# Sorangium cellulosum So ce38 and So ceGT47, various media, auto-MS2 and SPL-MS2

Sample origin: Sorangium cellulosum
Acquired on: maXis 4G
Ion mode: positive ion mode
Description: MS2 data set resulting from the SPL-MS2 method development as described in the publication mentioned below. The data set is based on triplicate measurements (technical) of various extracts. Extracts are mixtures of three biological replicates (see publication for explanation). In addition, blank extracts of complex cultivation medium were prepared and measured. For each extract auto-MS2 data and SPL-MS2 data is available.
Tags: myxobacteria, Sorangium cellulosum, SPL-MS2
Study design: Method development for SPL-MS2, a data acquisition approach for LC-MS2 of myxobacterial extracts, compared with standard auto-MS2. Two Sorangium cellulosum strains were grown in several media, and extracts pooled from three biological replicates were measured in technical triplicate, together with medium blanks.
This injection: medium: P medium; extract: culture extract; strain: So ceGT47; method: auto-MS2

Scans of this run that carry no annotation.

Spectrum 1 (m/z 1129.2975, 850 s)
250.126 <34>, 278.121 <32>, 372.198 <23>, 560.319 <34>, 578.328 <138>, 579.331 <48>, 596.340 <999>, 597.343 <336>, 598.341 <68>, 599.341 <28>, 614.350 <530>, 615.353 <152>, 616.352 <49>, 617.353 <24>

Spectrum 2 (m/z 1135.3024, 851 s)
250.126 <46>, 278.121 <29>, 430.204 <26>, 460.217 <33>, 560.320 <42>, 561.323 <21>, 578.327 <125>, 579.331 <65>, 580.331 <21>, 596.340 <999>, 597.342 <427>, 598.342 <146>, 599.342 <42>, 614.349 <567>, 615.353 <284>, 616.351 <87>, 617.351 <26>, 632.362 <147>, 633.366 <72>, 634.364 <25>, 1128.645 <22>

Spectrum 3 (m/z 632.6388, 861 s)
189.127 <77>, 196.045 <113>, 207.138 <84>, 222.094 <97>, 250.126 <999>, 251.127 <154>, 252.121 <136>, 266.120 <167>, 268.137 <187>, 278.123 <478>, 279.124 <70>, 296.131 <169>, 354.185 <401>, 370.185 <106>, 372.198 <303>, 382.187 <85>, 384.197 <90>, 400.195 <78>, 402.209 <96>, 442.205 <210>, 460.212 <231>, 461.222 <112>, 533.331 <72>, 543.310 <81>, 560.318 <224>, 561.320 <104>, 562.318 <80>, 578.329 <571>, 579.333 <399>, 580.329 <82>, 593.485 <73>, 596.340 <799>, 597.343 <443>, 598.343 <135>, 614.354 <196>, 615.350 <136>

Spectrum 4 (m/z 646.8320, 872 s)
189.127 <127>, 222.093 <69>, 250.126 <999>, 251.129 <190>, 266.120 <230>, 267.125 <74>, 268.136 <148>, 278.121 <147>, 296.133 <107>, 368.202 <140>, 369.207 <72>, 372.197 <88>, 384.199 <175>, 386.214 <279>, 387.216 <79>, 396.197 <95>, 398.212 <90>, 414.209 <143>, 416.225 <129>, 426.206 <79>, 438.208 <86>, 444.220 <140>, 456.221 <109>, 462.229 <69>, 474.229 <185>, 574.333 <186>, 575.335 <91>, 592.344 <692>, 593.346 <231>, 594.344 <96>, 598.356 <87>, 610.353 <901>, 611.357 <372>, 612.357 <122>, 628.363 <150>, 629.371 <73>

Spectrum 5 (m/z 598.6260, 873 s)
201.127 <52>, 238.127 <54>, 250.125 <627>, 251.130 <180>, 252.122 <82>, 266.123 <114>, 268.137 <303>, 269.142 <55>, 278.122 <203>, 296.130 <59>, 370.181 <57>, 372.197 <94>, 398.212 <100>, 408.195 <89>, 426.209 <291>, 427.208 <121>, 444.218 <999>, 445.223 <268>, 446.217 <87>, 544.324 <65>, 562.332 <98>, 563.336 <91>, 580.344 <271>, 581.351 <150>, 582.338 <55>, 592.341 <86>, 593.346 <68>, 594.350 <70>

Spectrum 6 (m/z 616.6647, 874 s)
165.127 <29>, 177.090 <36>, 222.096 <26>, 250.126 <759>, 251.129 <171>, 252.123 <29>, 266.121 <106>, 267.127 <67>, 268.137 <250>, 269.139 <41>, 278.121 <138>, 279.125 <31>, 296.131 <62>, 320.130 <41>, 322.148 <25>, 354.188 <38>, 358.182 <51>, 372.199 <73>, 398.216 <49>, 408.199 <39>, 426.209 <355>, 427.212 <108>, 428.217 <27>, 444.220 <999>, 445.223 <288>, 446.223 <69>, 462.230 <31>, 544.322 <39>, 562.333 <105>, 563.337 <45>, 580.345 <215>, 581.348 <95>, 582.343 <36>, 598.355 <620>, 599.358 <227>, 600.358 <82>

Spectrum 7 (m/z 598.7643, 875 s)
161.133 <40>, 177.094 <45>, 212.151 <47>, 218.168 <39>, 222.132 <40>, 248.110 <65>, 250.126 <999>, 251.128 <158>, 252.120 <86>, 266.121 <122>, 267.126 <94>, 268.137 <290>, 269.140 <50>, 278.120 <153>, 296.132 <71>, 320.130 <61>, 330.152 <44>, 354.186 <70>, 358.183 <90>, 372.200 <79>, 388.192 <69>, 398.212 <64>, 408.197 <65>, 426.208 <384>, 427.212 <201>, 444.219 <894>, 445.223 <314>, 446.219 <80>, 462.227 <66>, 544.324 <106>, 545.326 <50>, 562.334 <117>, 563.337 <74>, 580.345 <457>, 581.348 <187>, 582.345 <68>

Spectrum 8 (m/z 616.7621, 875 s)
165.128 <27>, 177.092 <37>, 222.095 <26>, 222.131 <25>, 250.126 <863>, 251.129 <165>, 252.123 <42>, 266.121 <115>, 267.127 <67>, 268.136 <271>, 269.139 <52>, 277.194 <26>, 278.121 <172>, 279.124 <33>, 296.131 <63>, 320.132 <48>, 358.184 <43>, 372.198 <74>, 398.213 <51>, 408.198 <51>, 426.209 <395>, 427.211 <96>, 444.220 <999>, 445.223 <261>, 446.221 <62>, 462.230 <29>, 544.322 <51>, 545.325 <26>, 562.334 <105>, 563.336 <38>, 580.344 <217>, 581.347 <89>, 582.344 <28>, 598.355 <611>, 599.358 <276>, 600.358 <70>

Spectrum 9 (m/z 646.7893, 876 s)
189.127 <73>, 248.111 <86>, 250.126 <999>, 251.129 <169>, 266.121 <192>, 267.128 <76>, 268.136 <186>, 278.121 <158>, 368.203 <111>, 369.206 <74>, 372.201 <89>, 384.198 <193>, 385.203 <71>, 386.213 <280>, 387.217 <84>, 396.199 <83>, 398.214 <115>, 414.208 <103>, 416.223 <127>, 426.209 <93>, 432.218 <73>, 444.219 <377>, 445.222 <109>, 456.221 <141>, 474.229 <240>, 574.332 <216>, 575.335 <87>, 580.342 <109>, 581.347 <78>, 592.344 <616>, 593.348 <233>, 598.353 <370>, 599.359 <141>, 610.354 <889>, 611.358 <425>, 612.356 <106>

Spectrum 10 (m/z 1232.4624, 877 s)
444.219 <164>, 445.222 <40>, 462.229 <28>, 562.333 <23>, 580.344 <142>, 581.348 <55>, 598.356 <999>, 599.358 <417>, 600.356 <101>, 601.357 <30>, 616.364 <52>, 617.370 <22>

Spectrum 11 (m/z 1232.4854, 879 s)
444.219 <151>, 445.222 <40>, 462.228 <27>, 562.333 <22>, 580.345 <142>, 581.347 <65>, 582.346 <25>, 598.355 <999>, 599.358 <381>, 600.356 <97>, 601.358 <22>, 616.363 <80>, 617.370 <35>

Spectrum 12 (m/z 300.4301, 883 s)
165.163 <55>, 282.279 <999>, 283.262 <551>, 284.267 <101>

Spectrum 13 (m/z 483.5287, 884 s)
261.128 <39>, 275.121 <52>, 290.147 <61>, 313.274 <287>, 314.281 <66>, 325.215 <70>, 327.191 <43>, 387.214 <999>, 388.218 <230>, 389.219 <54>, 421.305 <48>, 422.316 <35>, 465.287 <32>

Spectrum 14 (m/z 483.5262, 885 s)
275.126 <34>, 300.289 <107>, 301.289 <33>, 313.273 <200>, 314.279 <57>, 325.214 <72>, 365.232 <48>, 369.197 <32>, 387.214 <999>, 388.216 <228>, 443.313 <94>, 461.326 <130>, 462.329 <67>, 465.295 <36>

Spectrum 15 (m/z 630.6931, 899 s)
165.128 <64>, 173.095 <65>, 191.145 <60>, 197.132 <51>, 250.126 <987>, 251.129 <145>, 266.121 <93>, 267.126 <65>, 268.135 <245>, 278.121 <146>, 292.138 <45>, 296.131 <82>, 320.129 <107>, 334.151 <88>, 386.217 <106>, 387.217 <52>, 398.212 <49>, 410.212 <47>, 412.225 <64>, 414.242 <46>, 422.214 <99>, 440.224 <399>, 441.226 <73>, 458.234 <905>, 459.237 <275>, 460.242 <137>, 476.244 <50>, 488.279 <48>, 576.347 <175>, 577.352 <48>, 594.359 <321>, 595.363 <110>, 596.363 <52>, 612.371 <999>, 613.374 <415>, 614.373 <180>

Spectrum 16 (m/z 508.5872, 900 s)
173.021 <43>, 210.185 <36>, 216.064 <46>, 336.324 <137>, 337.328 <40>, 367.320 <999>, 368.323 <383>, 369.322 <57>, 443.315 <32>

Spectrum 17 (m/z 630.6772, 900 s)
173.096 <56>, 191.108 <70>, 250.126 <728>, 251.129 <172>, 264.143 <54>, 266.120 <109>, 267.129 <79>, 268.136 <258>, 269.140 <61>, 278.120 <182>, 279.126 <55>, 280.138 <57>, 296.130 <61>, 320.129 <65>, 334.147 <54>, 348.161 <60>, 372.201 <63>, 386.217 <74>, 388.213 <62>, 412.227 <95>, 413.227 <67>, 414.242 <63>, 422.213 <83>, 440.224 <292>, 441.229 <108>, 458.235 <999>, 459.239 <381>, 460.233 <61>, 464.262 <70>, 558.334 <61>, 576.349 <130>, 594.360 <269>, 595.360 <113>, 612.370 <742>, 613.376 <515>, 614.374 <154>

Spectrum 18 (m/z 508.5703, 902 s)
164.964 <25>, 216.061 <24>, 310.927 <24>, 336.326 <133>, 337.331 <49>, 367.320 <999>, 368.323 <321>, 369.325 <67>, 459.308 <22>, 481.287 <24>, 504.348 <33>

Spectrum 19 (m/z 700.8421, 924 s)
261.258 <48>, 279.270 <103>, 285.258 <42>, 286.266 <39>, 297.146 <55>, 302.285 <77>, 303.285 <46>, 304.297 <144>, 305.302 <61>, 306.279 <146>, 332.296 <99>, 333.297 <57>, 334.309 <68>, 335.311 <68>, 393.239 <74>, 538.501 <66>, 540.512 <271>, 541.518 <129>, 542.524 <39>, 556.509 <55>, 558.522 <274>, 559.508 <999>, 560.510 <557>, 561.515 <123>, 562.516 <50>, 572.502 <107>, 573.510 <42>, 605.418 <56>

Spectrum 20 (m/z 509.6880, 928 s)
149.133 <29>, 163.147 <40>, 164.150 <25>, 167.143 <35>, 171.137 <20>, 177.166 <58>, 181.159 <64>, 195.174 <32>, 195.209 <29>, 196.210 <22>, 199.168 <24>, 219.211 <508>, 220.215 <89>, 237.221 <999>, 238.225 <182>, 255.232 <189>, 256.236 <25>, 337.178 <27>, 339.288 <62>, 433.269 <68>, 434.273 <30>, 455.422 <60>, 473.435 <185>, 474.437 <61>, 477.259 <39>, 478.258 <22>, 491.440 <28>

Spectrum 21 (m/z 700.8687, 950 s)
279.267 <92>, 282.279 <50>, 285.257 <96>, 297.280 <50>, 302.283 <116>, 304.299 <49>, 306.278 <100>, 327.288 <60>, 332.296 <44>, 334.309 <64>, 395.255 <83>, 438.297 <55>, 482.214 <53>, 540.512 <162>, 541.514 <60>, 542.520 <67>, 556.499 <57>, 557.512 <68>, 558.521 <370>, 559.508 <999>, 560.510 <476>, 561.508 <190>, 573.505 <64>

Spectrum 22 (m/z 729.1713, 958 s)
207.210 <47>, 259.240 <37>, 266.248 <32>, 285.257 <280>, 286.267 <37>, 294.279 <27>, 302.283 <150>, 304.302 <36>, 311.277 <29>, 362.302 <121>, 363.312 <28>, 364.320 <147>, 365.324 <54>, 395.256 <51>, 442.263 <28>, 478.047 <38>, 550.496 <74>, 551.501 <73>, 568.506 <195>, 569.510 <90>, 570.522 <351>, 571.525 <198>, 572.532 <57>, 582.087 <28>, 584.541 <43>, 586.518 <476>, 587.522 <195>, 588.532 <999>, 589.536 <322>, 590.517 <72>, 590.544 <76>, 688.526 <37>, 711.547 <65>, 712.544 <37>, 713.559 <27>, 727.538 <28>

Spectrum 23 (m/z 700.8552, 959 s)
207.210 <44>, 261.260 <35>, 279.272 <29>, 285.257 <33>, 302.282 <73>, 303.286 <33>, 304.297 <53>, 305.302 <33>, 306.280 <63>, 307.284 <38>, 321.275 <31>, 332.292 <46>, 334.308 <56>, 395.254 <54>, 540.511 <190>, 541.513 <57>, 542.524 <52>, 557.511 <31>, 558.521 <339>, 559.508 <999>, 560.511 <371>, 561.514 <109>, 562.516 <34>, 586.520 <29>, 587.521 <27>, 588.533 <39>, 681.530 <31>

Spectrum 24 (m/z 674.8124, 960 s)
279.267 <49>, 280.263 <78>, 326.202 <35>, 395.253 <82>, 531.476 <70>, 532.475 <69>, 533.491 <999>, 534.493 <335>, 535.496 <120>, 558.530 <47>, 559.508 <87>, 560.508 <49>

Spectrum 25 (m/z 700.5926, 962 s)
261.257 <30>, 279.268 <55>, 302.283 <67>, 304.300 <74>, 306.278 <86>, 332.297 <83>, 334.308 <74>, 395.252 <53>, 540.513 <184>, 541.518 <92>, 542.525 <55>, 556.507 <30>, 558.521 <319>, 559.508 <999>, 560.510 <350>, 561.515 <96>, 572.504 <56>, 573.508 <37>, 638.486 <33>

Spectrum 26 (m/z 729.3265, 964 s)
151.149 <24>, 159.114 <27>, 187.148 <22>, 207.210 <84>, 266.248 <26>, 273.258 <34>, 285.258 <202>, 286.263 <42>, 302.284 <144>, 303.285 <41>, 362.304 <96>, 363.305 <24>, 364.321 <195>, 365.320 <57>, 550.501 <89>, 550.527 <21>, 551.499 <26>, 552.511 <39>, 553.514 <30>, 568.507 <194>, 569.510 <94>, 570.522 <343>, 571.527 <117>, 572.530 <34>, 585.535 <23>, 586.516 <250>, 587.522 <188>, 587.559 <34>, 588.328 <22>, 588.532 <999>, 589.537 <310>, 590.506 <27>, 590.539 <109>, 648.472 <24>, 668.495 <28>, 711.551 <23>

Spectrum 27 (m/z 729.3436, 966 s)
173.132 <26>, 191.181 <20>, 207.210 <51>, 217.118 <21>, 247.243 <24>, 285.258 <308>, 286.264 <37>, 292.263 <22>, 302.283 <189>, 303.287 <57>, 320.292 <25>, 338.304 <23>, 344.290 <21>, 362.304 <52>, 363.311 <36>, 364.320 <196>, 365.325 <33>, 550.495 <51>, 551.499 <23>, 552.515 <45>, 567.525 <24>, 568.506 <155>, 568.545 <24>, 569.516 <63>, 570.523 <425>, 571.524 <177>, 572.529 <49>, 584.534 <27>, 585.541 <32>, 586.517 <322>, 587.521 <165>, 588.533 <999>, 589.536 <511>, 590.540 <103>, 668.497 <33>, 711.544 <36>

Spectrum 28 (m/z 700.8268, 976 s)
261.259 <40>, 279.270 <52>, 302.281 <78>, 304.297 <75>, 305.305 <60>, 306.278 <64>, 321.281 <38>, 332.294 <59>, 334.306 <55>, 395.253 <54>, 431.201 <41>, 540.512 <108>, 541.513 <74>, 558.522 <373>, 559.507 <999>, 560.510 <445>, 561.519 <185>

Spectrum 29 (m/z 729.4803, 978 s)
207.210 <58>, 259.239 <47>, 285.257 <261>, 286.262 <36>, 302.284 <164>, 303.285 <32>, 362.305 <64>, 364.320 <160>, 365.325 <40>, 550.496 <69>, 551.497 <35>, 552.514 <41>, 553.519 <22>, 568.506 <79>, 569.506 <34>, 570.521 <390>, 571.524 <171>, 572.526 <76>, 586.518 <224>, 587.519 <118>, 588.532 <999>, 589.536 <520>, 590.540 <136>, 668.506 <30>, 669.494 <21>, 711.542 <30>, 712.540 <29>

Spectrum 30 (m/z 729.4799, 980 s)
207.210 <38>, 257.236 <27>, 266.244 <28>, 285.258 <290>, 286.262 <71>, 287.264 <24>, 302.284 <207>, 303.286 <50>, 304.290 <20>, 362.244 <20>, 362.303 <42>, 364.318 <183>, 365.324 <43>, 550.494 <36>, 552.510 <35>, 553.513 <26>, 554.518 <22>, 568.505 <65>, 569.510 <74>, 570.522 <428>, 571.524 <210>, 572.529 <27>, 573.532 <30>, 574.519 <22>, 586.517 <201>, 587.519 <107>, 588.533 <999>, 589.484 <22>, 589.537 <435>, 590.538 <104>, 591.542 <53>, 668.497 <54>, 711.538 <55>, 712.543 <21>, 713.550 <20>

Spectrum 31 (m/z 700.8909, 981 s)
262.263 <41>, 263.237 <35>, 279.109 <36>, 279.266 <41>, 285.250 <53>, 291.125 <35>, 302.281 <49>, 304.298 <46>, 305.301 <39>, 306.276 <134>, 307.279 <36>, 328.319 <35>, 330.136 <43>, 332.296 <85>, 392.313 <39>, 431.207 <44>, 438.294 <87>, 540.513 <177>, 541.521 <87>, 542.526 <87>, 558.522 <267>, 559.508 <999>, 560.509 <363>, 561.516 <125>, 578.962 <37>, 637.538 <44>, 660.529 <127>, 661.532 <38>, 688.519 <74>, 689.527 <38>

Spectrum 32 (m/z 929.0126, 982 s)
199.148 <114>, 210.075 <74>, 271.132 <69>, 293.222 <85>, 313.180 <88>, 315.196 <78>, 437.267 <115>, 439.288 <72>, 446.250 <117>, 456.234 <65>, 474.243 <66>, 499.319 <62>, 534.327 <77>, 550.318 <99>, 552.326 <121>, 553.335 <89>, 559.516 <68>, 568.323 <300>, 570.339 <308>, 571.340 <129>, 582.344 <75>, 586.336 <138>, 587.341 <91>, 598.336 <66>, 610.336 <78>, 612.355 <72>, 786.492 <89>, 814.486 <102>, 815.490 <94>, 832.496 <84>, 892.572 <217>, 893.576 <139>, 910.581 <999>, 911.584 <665>, 912.588 <224>, 926.580 <75>

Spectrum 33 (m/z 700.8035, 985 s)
263.236 <32>, 279.267 <40>, 304.299 <36>, 305.300 <32>, 306.277 <70>, 321.279 <32>, 332.293 <46>, 334.313 <35>, 395.258 <33>, 438.295 <54>, 540.512 <125>, 541.515 <83>, 547.507 <66>, 548.506 <60>, 555.499 <32>, 556.542 <38>, 558.520 <328>, 559.428 <32>, 559.507 <999>, 560.509 <490>, 561.513 <130>, 563.521 <45>, 572.502 <71>

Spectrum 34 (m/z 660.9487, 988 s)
173.019 <63>, 179.180 <48>, 180.039 <47>, 181.193 <47>, 225.258 <59>, 235.240 <68>, 239.234 <60>, 261.257 <132>, 263.273 <185>, 264.276 <62>, 279.269 <435>, 280.270 <101>, 281.282 <108>, 297.277 <75>, 298.284 <76>, 360.229 <58>, 377.241 <82>, 383.259 <54>, 395.254 <458>, 396.260 <159>, 455.797 <44>, 457.494 <48>, 465.303 <50>, 519.514 <100>, 521.491 <609>, 522.493 <245>, 617.488 <999>, 618.492 <453>, 619.492 <152>, 636.531 <64>, 654.463 <67>

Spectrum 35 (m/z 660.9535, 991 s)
155.011 <53>, 173.020 <97>, 180.042 <66>, 193.194 <51>, 207.212 <46>, 223.242 <49>, 261.258 <121>, 262.260 <67>, 263.272 <101>, 264.276 <62>, 279.268 <348>, 280.269 <115>, 281.283 <69>, 297.281 <70>, 298.277 <48>, 299.290 <61>, 395.255 <353>, 396.259 <93>, 426.299 <55>, 519.520 <51>, 521.490 <465>, 522.494 <208>, 523.498 <46>, 562.554 <53>, 617.487 <999>, 618.492 <437>, 619.495 <141>, 620.501 <104>, 633.450 <46>, 636.523 <59>

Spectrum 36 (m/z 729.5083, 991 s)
207.210 <56>, 208.212 <32>, 285.257 <248>, 286.262 <58>, 287.261 <34>, 302.283 <196>, 303.286 <53>, 304.298 <44>, 330.277 <22>, 362.304 <50>, 364.319 <227>, 365.324 <58>, 550.493 <46>, 552.511 <22>, 553.297 <21>, 553.514 <24>, 568.505 <106>, 569.509 <26>, 570.521 <486>, 571.527 <186>, 572.527 <66>, 586.517 <235>, 587.520 <82>, 587.557 <29>, 588.533 <999>, 589.536 <468>, 590.539 <131>, 591.547 <26>, 712.543 <29>, 713.548 <28>

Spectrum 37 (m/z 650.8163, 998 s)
268.264 <106>, 270.283 <50>, 383.252 <56>, 509.492 <999>, 510.494 <360>, 511.499 <72>, 547.505 <99>

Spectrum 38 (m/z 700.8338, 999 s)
196.964 <47>, 279.267 <84>, 302.280 <59>, 304.302 <103>, 305.305 <54>, 306.280 <128>, 332.294 <86>, 335.316 <47>, 395.257 <85>, 509.499 <107>, 540.513 <233>, 541.518 <97>, 542.530 <76>, 556.503 <59>, 558.522 <298>, 559.506 <999>, 560.511 <528>, 561.516 <196>, 562.506 <67>

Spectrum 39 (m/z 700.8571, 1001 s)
279.267 <53>, 304.299 <67>, 305.305 <37>, 306.279 <92>, 307.283 <35>, 332.292 <47>, 334.309 <36>, 395.251 <37>, 540.511 <77>, 541.515 <47>, 547.505 <97>, 558.523 <188>, 559.508 <999>, 560.509 <554>, 561.518 <89>, 638.488 <35>, 698.541 <32>

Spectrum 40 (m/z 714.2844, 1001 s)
207.211 <112>, 285.256 <193>, 286.259 <74>, 292.265 <94>, 302.285 <238>, 303.287 <57>, 304.299 <246>, 305.304 <60>, 346.312 <122>, 348.326 <311>, 350.304 <79>, 362.305 <55>, 553.513 <73>, 554.491 <154>, 554.527 <569>, 555.530 <236>, 556.509 <265>, 556.542 <323>, 557.505 <56>, 557.549 <141>, 559.506 <154>, 568.510 <67>, 569.506 <92>, 570.523 <117>, 572.539 <999>, 573.542 <459>, 574.518 <290>, 574.552 <638>, 575.516 <199>, 575.556 <234>, 576.561 <66>, 586.518 <137>, 587.518 <63>, 653.503 <57>, 695.544 <73>, 697.564 <83>
